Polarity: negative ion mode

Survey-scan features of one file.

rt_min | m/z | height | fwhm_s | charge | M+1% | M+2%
16.79 | 935.658 | 4.2e1 | 6 | - | - | -
16.79 | 821.583 | 3.2e1 | 5 | - | - | -
16.79 | 967.659 | 2.5e1 | 6 | - | - | -
16.79 | 1037.748 | 2.5e1 | 4 | - | - | -
16.80 | 686.498 | 4.8e1 | 7 | - | - | -
16.80 | 803.573 | 3.6e1 | 3 | - | - | -
16.80 | 568.439 | 3.5e1 | 5 | - | - | -
16.80 | 940.665 | 2.8e1 | 6 | - | - | -
16.80 | 955.652 | 2.6e1 | 5 | - | - | -
16.80 | 705.454 | 1.6e1 | 7 | - | - | -
16.81 | 932.669 | 6.5e1 | 3 | - | - | -
16.81 | 790.549 | 4.3e1 | 3 | - | - | -
16.81 | 897.650 | 3.6e1 | 4 | - | - | -
16.81 | 1133.717 | 3.1e1 | 5 | - | - | -
16.81 | 1026.541 | 1.9e1 | 5 | - | - | -
16.82 | 1049.773 | 6.9e1 | 9 | - | - | -
16.82 | 781.617 | 6.2e1 | 7 | - | - | -
16.82 | 753.595 | 3.8e1 | 5 | - | - | -
16.82 | 639.507 | 3.4e1 | 6 | - | - | -
16.82 | 657.499 | 3.2e1 | 4 | - | - | -
16.82 | 1005.712 | 3.2e1 | 4 | - | - | -
16.82 | 406.268 | 3.0e1 | 5 | - | - | -
16.82 | 809.606 | 2.7e1 | 6 | - | - | -
16.82 | 528.447 | 2.5e1 | 8 | - | - | -
16.82 | 788.620 | 2.3e1 | 3 | - | - | -
16.83 | 795.614 | 6.4e1 | 11 | - | - | -
16.83 | 922.632 | 4.9e1 | 3 | - | - | -
16.83 | 857.628 | 4.7e1 | 8 | - | - | -
16.83 | 135.894 | 3.8e1 | 17 | - | - | -
16.83 | 941.678 | 3.2e1 | 4 | 1 | 47 | -
16.83 | 821.603 | 3.1e1 | 5 | - | - | -
16.83 | 591.557 | 2.1e1 | 4 | - | - | -
16.84 | 933.672 | 7.1e1 | 16 | - | - | -
16.84 | 479.322 | 5.7e1 | 6 | - | - | -
16.84 | 802.582 | 3.9e1 | 4 | - | - | -
16.84 | 769.611 | 3.8e1 | 8 | - | - | -
16.84 | 959.683 | 3.7e1 | 5 | 1 | 69 | -
16.84 | 101.931 | 3.1e1 | 17 | - | - | -
16.84 | 828.617 | 2.7e1 | 6 | - | - | -
16.84 | 892.598 | 2.4e1 | 6 | - | - | -
16.84 | 627.441 | 6.0e1 | 11 | - | - | -
16.84 | 861.624 | 5.7e1 | 7 | - | - | -
16.84 | 830.614 | 5.4e1 | 11 | - | - | -
16.84 | 876.666 | 4.9e1 | 10 | - | - | -
16.84 | 735.562 | 4.6e1 | 4 | - | - | -
16.84 | 911.625 | 4.5e1 | 9 | - | - | -
16.84 | 136.863 | 4.4e1 | 4 | - | - | -
16.84 | 667.519 | 4.3e1 | 11 | - | - | -
16.84 | 101.934 | 3.9e1 | 7 | - | - | -
16.84 | 884.649 | 3.8e1 | 9 | - | - | -
16.84 | 858.643 | 3.6e1 | 4 | - | - | -
16.84 | 709.551 | 3.2e1 | 4 | - | - | -
16.84 | 589.555 | 2.7e1 | 4 | - | - | -
16.84 | 881.645 | 2.5e1 | 2 | - | - | -
16.84 | 601.543 | 2.3e1 | 7 | - | - | -
16.84 | 199.850 | 1.7e1 | 5 | - | - | -
16.84 | 170.834 | 1.7e1 | 4 | - | - | -
16.85 | 527.442 | 7.2e1 | 4 | - | - | -
16.85 | 727.503 | 6.3e1 | 7 | 1 | 61 | -
16.85 | 801.599 | 6.2e1 | 8 | - | - | -
16.85 | 787.577 | 4.8e1 | 4 | - | - | -
16.85 | 406.274 | 3.4e1 | 5 | - | - | -
16.85 | 799.585 | 2.3e1 | 10 | - | - | -
16.85 | 732.554 | 1.4e1 | 4 | - | - | -
16.86 | 1008.717 | 7.2e1 | 13 | - | - | -
16.86 | 908.641 | 5.2e1 | 20 | - | - | -
16.86 | 117.925 | 4.6e1 | 26 | - | - | -
16.86 | 790.568 | 4.4e1 | 10 | - | - | -
16.86 | 453.330 | 4.3e1 | 3 | - | - | -
16.86 | 928.666 | 3.3e1 | 6 | - | - | -
16.86 | 449.327 | 3.2e1 | 6 | - | - | -
16.86 | 200.860 | 3.2e1 | 7 | - | - | -
16.86 | 395.255 | 2.3e1 | 9 | - | - | -
16.87 | 711.515 | 7.1e1 | 6 | - | - | -
16.87 | 817.605 | 6.5e1 | 4 | - | - | -
16.87 | 897.630 | 5.3e1 | 5 | - | - | -
16.88 | 920.683 | 5.4e1 | 11 | - | - | -
16.88 | 939.656 | 4.7e1 | 9 | - | - | -
16.88 | 992.704 | 3.0e1 | 6 | - | - | -
16.88 | 754.599 | 2.9e1 | 6 | - | - | -
16.88 | 839.627 | 2.6e1 | 6 | - | - | -
16.88 | 1064.736 | 2.0e1 | 3 | - | - | -
16.89 | 768.634 | 6.5e1 | 12 | - | - | -
16.89 | 934.678 | 4.5e1 | 15 | - | - | -
16.89 | 693.530 | 3.9e1 | 4 | - | - | -
16.89 | 753.613 | 3.5e1 | 4 | - | - | -
16.89 | 763.598 | 3.3e1 | 4 | - | - | -
16.90 | 1134.729 | 4.2e1 | 6 | - | - | -
16.90 | 804.553 | 3.6e1 | 10 | - | - | -
16.90 | 942.696 | 2.4e1 | 5 | - | - | -
16.90 | 692.572 | 2.3e1 | 5 | - | - | -
16.90 | 563.446 | 1.7e1 | 3 | - | - | -
16.90 | 1035.720 | 6.2e1 | 3 | - | - | -
16.90 | 656.519 | 4.5e1 | 5 | - | - | -
16.90 | 936.659 | 3.0e1 | 13 | - | - | -
16.91 | 907.632 | 6.9e1 | 4 | - | - | -
16.91 | 846.613 | 6.1e1 | 4 | - | - | -
16.91 | 627.431 | 5.9e1 | 4 | - | - | -
16.91 | 925.662 | 4.7e1 | 4 | - | - | -
16.91 | 714.490 | 4.6e1 | 5 | - | - | -
16.91 | 578.447 | 4.1e1 | 7 | - | - | -
16.91 | 927.677 | 3.9e1 | 4 | - | - | -
16.91 | 843.603 | 3.8e1 | 3 | - | - | -
16.91 | 619.518 | 2.5e1 | 3 | - | - | -
16.91 | 985.608 | 1.4e1 | 4 | - | - | -
16.92 | 578.457 | 4.0e1 | 4 | - | - | -
16.92 | 682.523 | 3.0e1 | 3 | - | - | -
16.93 | 1051.767 | 3.5e1 | 7 | - | - | -
16.93 | 991.692 | 3.3e1 | 4 | - | - | -
16.93 | 954.670 | 3.0e1 | 4 | - | - | -
16.93 | 729.499 | 2.5e1 | 4 | - | - | -
16.94 | 833.613 | 5.3e1 | 8 | - | - | -
16.94 | 938.671 | 4.6e1 | 3 | - | - | -
16.94 | 686.507 | 4.4e1 | 5 | - | - | -
16.94 | 1050.789 | 4.1e1 | 4 | - | - | -
16.94 | 978.707 | 3.5e1 | 4 | - | - | -
16.94 | 759.613 | 2.6e1 | 5 | - | - | -
16.94 | 798.586 | 2.1e1 | 6 | - | - | -
16.95 | 801.589 | 6.0e1 | 18 | - | - | -
16.95 | 1036.730 | 5.4e1 | 5 | - | - | -
16.95 | 979.698 | 4.9e1 | 14 | - | - | -
16.95 | 941.679 | 3.2e1 | 4 | - | - | -
16.95 | 293.181 | 3.2e1 | 6 | - | - | -
16.95 | 1005.740 | 3.0e1 | 8 | - | - | -
16.95 | 708.558 | 2.4e1 | 4 | - | - | -
16.95 | 993.713 | 4.7e1 | 10 | - | - | -
16.95 | 136.861 | 4.2e1 | 6 | - | - | -
16.95 | 1037.717 | 4.1e1 | 7 | - | - | -
16.95 | 967.665 | 2.9e1 | 5 | - | - | -
16.95 | 952.648 | 2.6e1 | 4 | - | - | -
16.95 | 849.632 | 2.0e1 | 4 | - | - | -
16.95 | 321.214 | 1.4e1 | 5 | - | - | -
16.96 | 681.508 | 4.5e1 | 4 | - | - | -
16.96 | 940.665 | 3.1e1 | 4 | - | - | -
16.96 | 453.334 | 3.1e1 | 3 | - | - | -
16.96 | 865.642 | 1.8e1 | 4 | - | - | -
16.96 | 583.486 | 1.7e1 | 2 | - | - | -
16.97 | 761.591 | 4.5e1 | 7 | - | - | -
16.97 | 765.615 | 3.7e1 | 4 | - | - | -
16.97 | 541.418 | 2.4e1 | 3 | - | - | -
16.97 | 912.624 | 2.4e1 | 4 | - | - | -
16.98 | 863.652 | 3.0e1 | 3 | - | - | -
16.99 | 796.595 | 4.2e1 | 3 | - | - | -
16.99 | 941.658 | 3.4e1 | 4 | - | - | -
16.99 | 144.920 | 2.7e1 | 14 | - | - | -
17.00 | 571.380 | 5.9e1 | 3 | - | - | -
17.00 | 897.638 | 4.6e1 | 6 | - | - | -
17.00 | 135.893 | 4.2e1 | 4 | - | - | -
17.00 | 977.703 | 3.9e1 | 5 | - | - | -
17.00 | 611.457 | 2.2e1 | 5 | - | - | -
17.00 | 565.444 | 1.9e1 | 3 | - | - | -
17.01 | 714.485 | 3.3e1 | 4 | - | - | -
17.01 | 1038.706 | 2.5e1 | 3 | - | - | -
17.01 | 561.513 | 1.4e1 | 4 | - | - | -
17.01 | 681.521 | 5.1e1 | 3 | - | - | -
17.01 | 523.343 | 4.0e1 | 4 | - | - | -
17.01 | 942.669 | 2.6e1 | 3 | - | - | -
17.01 | 1134.743 | 2.5e1 | 8 | - | - | -
17.01 | 615.483 | 2.2e1 | 4 | - | - | -
17.01 | 123.901 | 1.9e1 | 8 | - | - | -
17.02 | 479.330 | 6.1e1 | 4 | - | - | -
17.02 | 485.283 | 4.4e1 | 9 | - | - | -
17.02 | 713.190 | 2.4e1 | 2 | - | - | -
17.03 | 907.648 | 6.6e1 | 17 | - | - | -
17.03 | 1036.716 | 6.6e1 | 3 | - | - | -
17.03 | 955.672 | 3.7e1 | 4 | - | - | -
17.03 | 783.610 | 3.6e1 | 6 | - | - | -
17.03 | 749.585 | 2.2e1 | 4 | - | - | -
17.04 | 924.644 | 6.1e1 | 18 | - | - | -
17.04 | 861.622 | 6.1e1 | 7 | - | - | -
17.04 | 797.585 | 4.7e1 | 6 | - | - | -
17.04 | 928.675 | 4.1e1 | 8 | - | - | -
17.04 | 705.552 | 3.6e1 | 7 | - | - | -
17.04 | 858.640 | 3.3e1 | 7 | - | - | -
17.04 | 702.528 | 3.2e1 | 6 | - | - | -
17.04 | 963.666 | 3.1e1 | 5 | - | - | -
17.04 | 575.431 | 2.3e1 | 3 | - | - | -
17.04 | 1077.771 | 1.9e1 | 4 | - | - | -
17.05 | 711.506 | 6.6e1 | 7 | - | - | -
17.05 | 1005.701 | 4.5e1 | 5 | - | - | -
17.05 | 994.717 | 3.8e1 | 7 | - | - | -
17.05 | 682.514 | 3.2e1 | 3 | - | - | -
17.05 | 659.485 | 2.7e1 | 4 | - | - | -
17.06 | 897.654 | 6.2e1 | 5 | 1 | 76 | -
17.06 | 977.687 | 5.6e1 | 4 | 1 | 75 | -
17.06 | 829.603 | 5.1e1 | 10 | - | - | -
17.06 | 949.679 | 4.5e1 | 4 | - | - | -
17.06 | 926.652 | 4.2e1 | 14 | - | - | -
17.06 | 816.595 | 3.6e1 | 5 | - | - | -
17.06 | 712.520 | 3.5e1 | 7 | - | - | -
17.06 | 940.666 | 3.3e1 | 5 | - | - | -
17.06 | 677.534 | 2.5e1 | 6 | - | - | -
17.06 | 731.497 | 2.4e1 | 4 | - | - | -
17.06 | 999.586 | 2.0e1 | 5 | - | - | -
17.06 | 714.504 | 5.5e1 | 3 | - | - | -
17.06 | 754.606 | 5.2e1 | 15 | - | - | -
17.06 | 1051.725 | 5.0e1 | 4 | - | - | -
17.06 | 706.559 | 3.2e1 | 6 | - | - | -
17.06 | 170.833 | 2.4e1 | 7 | - | - | -
17.06 | 703.583 | 2.3e1 | 7 | - | - | -
17.06 | 633.528 | 2.1e1 | 5 | - | - | -
17.07 | 1008.718 | 7.4e1 | 12 | - | - | -
17.07 | 922.660 | 5.9e1 | 4 | - | - | -
17.07 | 1049.785 | 5.2e1 | 13 | - | - | -
17.07 | 991.708 | 4.8e1 | 6 | - | - | -
17.07 | 958.680 | 3.9e1 | 3 | - | - | -
17.07 | 821.548 | 3.5e1 | 7 | - | - | -
17.07 | 980.703 | 3.3e1 | 5 | - | - | -
17.07 | 960.682 | 2.8e1 | 8 | - | - | -
17.07 | 1013.586 | 2.3e1 | 5 | - | - | -
17.08 | 1037.727 | 4.5e1 | 10 | - | - | -
17.08 | 934.698 | 3.7e1 | 4 | - | - | -
17.08 | 164.839 | 3.6e1 | 9 | - | - | -
17.08 | 667.514 | 3.6e1 | 6 | - | - | -
17.08 | 293.177 | 3.0e1 | 5 | - | - | -
17.08 | 798.603 | 2.5e1 | 7 | - | - | -
17.08 | 961.702 | 2.4e1 | 5 | - | - | -
17.08 | 724.561 | 2.1e1 | 8 | - | - | -
17.08 | 643.429 | 1.9e1 | 5 | - | - | -
17.08 | 137.893 | 1.7e1 | 3 | - | - | -
17.09 | 627.462 | 6.7e1 | 4 | - | - | -
17.09 | 768.627 | 6.2e1 | 3 | 1 | 54 | -
17.09 | 200.858 | 5.0e1 | 14 | - | - | -
17.09 | 113.925 | 4.3e1 | 19 | - | - | -
17.09 | 827.585 | 2.9e1 | 11 | - | - | -
17.10 | 199.808 | 6.6e1 | 5 | - | - | -
17.10 | 170.837 | 2.6e1 | 6 | - | - | -
17.10 | 234.818 | 2.5e1 | 6 | - | - | -
17.11 | 349.238 | 5.5e1 | 5 | - | - | -
17.11 | 876.666 | 4.6e1 | 6 | - | - | -
17.11 | 489.392 | 2.8e1 | 4 | - | - | -
17.11 | 985.614 | 2.1e1 | 5 | - | - | -
17.12 | 1036.729 | 6.3e1 | 5 | - | - | -
17.12 | 909.648 | 4.3e1 | 3 | - | - | -
17.12 | 849.620 | 3.3e1 | 7 | - | - | -
17.12 | 406.269 | 2.7e1 | 9 | - | - | -
17.12 | 756.572 | 2.6e1 | 4 | - | - | -
17.12 | 523.345 | 2.4e1 | 5 | - | - | -
17.12 | 1065.760 | 2.1e1 | 4 | - | - | -
17.12 | 837.589 | 2.0e1 | 5 | - | - | -
17.12 | 134.861 | 6.9e1 | 3 | - | - | -
17.12 | 833.612 | 5.5e1 | 4 | - | - | -
17.12 | 959.676 | 5.3e1 | 7 | - | - | -
17.12 | 144.922 | 4.0e1 | 19 | - | - | -
17.12 | 978.713 | 3.2e1 | 4 | - | - | -
17.12 | 1003.651 | 2.6e1 | 6 | - | - | -
17.13 | 927.663 | 7.2e1 | 16 | - | - | -
17.13 | 957.676 | 5.2e1 | 8 | - | - | -
17.13 | 891.686 | 4.8e1 | 2 | - | - | -
17.13 | 1005.702 | 4.3e1 | 3 | - | - | -
17.13 | 453.332 | 3.5e1 | 4 | - | - | -
17.13 | 691.541 | 3.0e1 | 6 | - | - | -
17.13 | 581.253 | 2.9e1 | 5 | - | - | -
17.13 | 649.248 | 2.9e1 | 5 | - | - | -
17.13 | 987.638 | 2.8e1 | 7 | - | - | -
17.13 | 858.612 | 2.8e1 | 5 | - | - | -
17.14 | 884.654 | 6.9e1 | 6 | - | - | -
17.14 | 765.608 | 4.8e1 | 8 | - | - | -
17.14 | 898.645 | 4.3e1 | 7 | - | - | -
17.14 | 782.622 | 4.1e1 | 4 | - | - | -
17.15 | 113.926 | 4.2e1 | 39 | - | - | -
17.15 | 1050.762 | 3.9e1 | 10 | - | - | -
17.15 | 879.619 | 2.8e1 | 5 | - | - | -
17.16 | 794.613 | 4.2e1 | 8 | - | - | -
17.16 | 783.598 | 4.1e1 | 5 | - | - | -
17.16 | 960.641 | 3.0e1 | 5 | - | - | -
17.16 | 395.263 | 2.5e1 | 5 | - | - | -
17.16 | 799.584 | 2.4e1 | 4 | - | - | -
17.17 | 1022.727 | 7.2e1 | 10 | - | - | -
17.17 | 949.687 | 3.3e1 | 4 | - | - | -
17.17 | 118.902 | 2.7e1 | 8 | - | - | -
17.17 | 1035.717 | 6.8e1 | 16 | - | - | -
17.17 | 726.543 | 5.1e1 | 7 | - | - | -
17.17 | 769.608 | 4.6e1 | 4 | - | - | -
17.17 | 906.689 | 3.1e1 | 3 | - | - | -
17.17 | 601.370 | 2.3e1 | 6 | - | - | -
17.17 | 759.623 | 2.2e1 | 6 | - | - | -
17.18 | 861.639 | 6.6e1 | 10 | - | - | -
17.18 | 349.232 | 5.7e1 | 8 | - | - | -
17.18 | 961.675 | 3.1e1 | 5 | - | - | -
17.18 | 406.278 | 2.7e1 | 8 | - | - | -
17.19 | 938.665 | 7.2e1 | 18 | 1 | 75 | -
17.19 | 832.614 | 5.7e1 | 12 | - | - | -
17.19 | 1023.729 | 3.7e1 | 6 | - | - | -
17.19 | 877.613 | 3.4e1 | 5 | - | - | -
17.19 | 1002.641 | 2.9e1 | 13 | - | - | -
17.19 | 118.899 | 2.9e1 | 15 | - | - | -
17.19 | 950.653 | 2.7e1 | 5 | - | - | -
17.19 | 132.904 | 2.6e1 | 7 | - | - | -
17.19 | 172.829 | 2.4e1 | 7 | - | - | -
17.20 | 914.676 | 7.0e1 | 6 | - | - | -
17.20 | 725.549 | 6.7e1 | 11 | - | - | -
17.20 | 820.563 | 6.7e1 | 18 | - | - | -
17.20 | 953.640 | 5.3e1 | 11 | - | - | -
17.20 | 857.632 | 3.7e1 | 7 | - | - | -
17.20 | 844.604 | 3.0e1 | 9 | - | - | -
17.20 | 691.531 | 2.7e1 | 6 | - | - | -
17.20 | 409.273 | 1.5e1 | 8 | - | - | -
17.21 | 920.692 | 6.1e1 | 3 | - | - | -
17.21 | 656.511 | 3.9e1 | 4 | - | - | -
17.21 | 973.655 | 3.7e1 | 8 | 1 | 61 | -
17.21 | 164.834 | 3.4e1 | 11 | - | - | -
17.21 | 168.836 | 2.4e1 | 6 | - | - | -
17.22 | 667.501 | 4.4e1 | 8 | - | - | -
17.22 | 101.931 | 4.3e1 | 14 | - | - | -
17.22 | 164.836 | 4.0e1 | 16 | - | - | -
17.22 | 942.682 | 3.3e1 | 4 | - | - | -
17.22 | 1181.839 | 3.1e1 | 4 | - | - | -
17.22 | 603.554 | 2.2e1 | 4 | - | - | -
17.22 | 249.146 | 2.2e1 | 5 | - | - | -
17.22 | 264.170 | 1.9e1 | 8 | - | - | -
17.23 | 579.435 | 2.3e1 | 4 | - | - | -
17.23 | 614.450 | 1.8e1 | 5 | - | - | -
17.23 | 851.646 | 1.7e1 | 6 | - | - | -
17.23 | 1005.711 | 3.9e1 | 7 | - | - | -
17.23 | 877.633 | 3.4e1 | 5 | 1 | 53 | -
17.23 | 679.543 | 2.6e1 | 3 | - | - | -
17.23 | 810.604 | 2.1e1 | 5 | - | - | -
17.23 | 201.804 | 2.0e1 | 6 | - | - | -
17.24 | 769.634 | 3.8e1 | 4 | - | - | -
17.24 | 815.587 | 3.3e1 | 10 | - | - | -
17.24 | 834.624 | 2.8e1 | 4 | - | - | -
17.25 | 349.237 | 6.6e1 | 9 | - | - | -
17.25 | 1036.714 | 5.8e1 | 17 | - | - | -
17.25 | 681.513 | 5.5e1 | 16 | - | - | -
17.25 | 815.603 | 3.9e1 | 5 | - | - | -
17.25 | 991.698 | 3.9e1 | 6 | - | - | -
17.25 | 574.445 | 3.8e1 | 7 | - | - | -
17.25 | 994.744 | 3.5e1 | 9 | - | - | -
17.25 | 949.661 | 3.4e1 | 4 | - | - | -
17.25 | 739.540 | 3.3e1 | 6 | - | - | -
17.26 | 437.340 | 6.9e1 | 4 | - | - | -
17.26 | 711.518 | 5.5e1 | 4 | - | - | -
17.26 | 293.177 | 2.4e1 | 3 | - | - | -
17.26 | 964.688 | 1.5e1 | 4 | - | - | -
17.27 | 891.676 | 5.5e1 | 5 | - | - | -
17.27 | 941.671 | 3.8e1 | 7 | - | - | -
17.27 | 1051.734 | 3.4e1 | 5 | - | - | -
17.27 | 977.702 | 3.1e1 | 5 | - | - | -
17.27 | 961.715 | 2.0e1 | 3 | - | - | -
17.27 | 771.632 | 1.5e1 | 3 | - | - | -
17.28 | 655.509 | 6.9e1 | 3 | - | - | -
17.28 | 1019.700 | 2.6e1 | 4 | - | - | -
17.28 | 777.607 | 2.6e1 | 5 | - | - | -
17.28 | 705.554 | 4.2e1 | 5 | - | - | -
17.28 | 948.652 | 4.0e1 | 4 | - | - | -
17.28 | 934.672 | 3.7e1 | 4 | - | - | -
17.29 | 715.513 | 4.3e1 | 4 | - | - | -
17.29 | 823.597 | 2.7e1 | 6 | - | - | -
17.29 | 293.183 | 2.0e1 | 8 | - | - | -
17.30 | 783.628 | 6.1e1 | 8 | - | - | -
17.30 | 727.507 | 4.7e1 | 4 | - | - | -
17.31 | 741.507 | 6.9e1 | 7 | 1 | 60 | -
17.31 | 656.501 | 4.2e1 | 7 | - | - | -
17.31 | 961.669 | 3.1e1 | 5 | - | - | -
17.31 | 574.436 | 2.8e1 | 6 | - | - | -
17.31 | 926.651 | 2.8e1 | 6 | - | - | -
17.31 | 645.510 | 2.6e1 | 5 | - | - | -
17.31 | 713.177 | 1.9e1 | 6 | - | - | -
17.31 | 153.871 | 1.7e1 | 4 | - | - | -
17.32 | 1022.718 | 7.3e1 | 4 | - | - | -
17.32 | 796.618 | 7.0e1 | 7 | - | - | -
17.32 | 923.656 | 5.4e1 | 5 | - | - | -
17.32 | 928.670 | 3.6e1 | 4 | - | - | -
17.32 | 799.605 | 2.7e1 | 4 | - | - | -
17.32 | 840.637 | 2.7e1 | 6 | - | - | -
17.32 | 123.901 | 2.0e1 | 5 | - | - | -
17.32 | 1067.583 | 2.0e1 | 5 | - | - | -
17.33 | 803.583 | 4.0e1 | 7 | - | - | -
17.33 | 723.580 | 3.1e1 | 6 | - | - | -
17.33 | 293.175 | 2.9e1 | 3 | - | - | -
17.33 | 950.659 | 2.7e1 | 4 | - | - | -
17.34 | 1009.720 | 5.4e1 | 4 | - | - | -
17.34 | 832.627 | 4.1e1 | 5 | - | - | -
17.34 | 986.639 | 3.1e1 | 5 | - | - | -
17.34 | 509.333 | 2.8e1 | 3 | - | - | -
17.34 | 453.332 | 2.8e1 | 6 | - | - | -
17.34 | 822.579 | 2.4e1 | 5 | - | - | -
17.34 | 911.659 | 3.8e1 | 11 | - | - | -
17.34 | 144.924 | 3.7e1 | 31 | - | - | -
17.34 | 951.646 | 3.6e1 | 3 | - | - | -
17.34 | 841.614 | 3.4e1 | 19 | - | - | -
17.35 | 1022.736 | 7.1e1 | 13 | - | - | -
17.35 | 714.517 | 5.0e1 | 4 | - | - | -
17.35 | 789.572 | 4.7e1 | 3 | - | - | -
17.35 | 999.594 | 3.8e1 | 11 | - | - | -
17.36 | 957.652 | 7.0e1 | 4 | 1 | 72 | -
17.36 | 993.726 | 6.9e1 | 20 | - | - | -
17.36 | 655.509 | 6.4e1 | 8 | - | - | -
17.36 | 924.648 | 4.9e1 | 18 | - | - | -
17.36 | 797.610 | 4.7e1 | 21 | - | - | -
17.36 | 234.821 | 3.6e1 | 4 | - | - | -
17.36 | 827.598 | 3.3e1 | 7 | - | - | -
17.36 | 489.396 | 2.2e1 | 5 | - | - | -
17.36 | 178.845 | 1.7e1 | 4 | - | - | -
17.37 | 946.672 | 6.1e1 | 9 | - | - | -
17.37 | 839.615 | 4.9e1 | 17 | - | - | -
17.37 | 1049.751 | 4.7e1 | 6 | 1 | 68 | -
17.37 | 1000.612 | 3.6e1 | 5 | 1 | 92 | -
17.37 | 724.570 | 2.2e1 | 5 | - | - | -
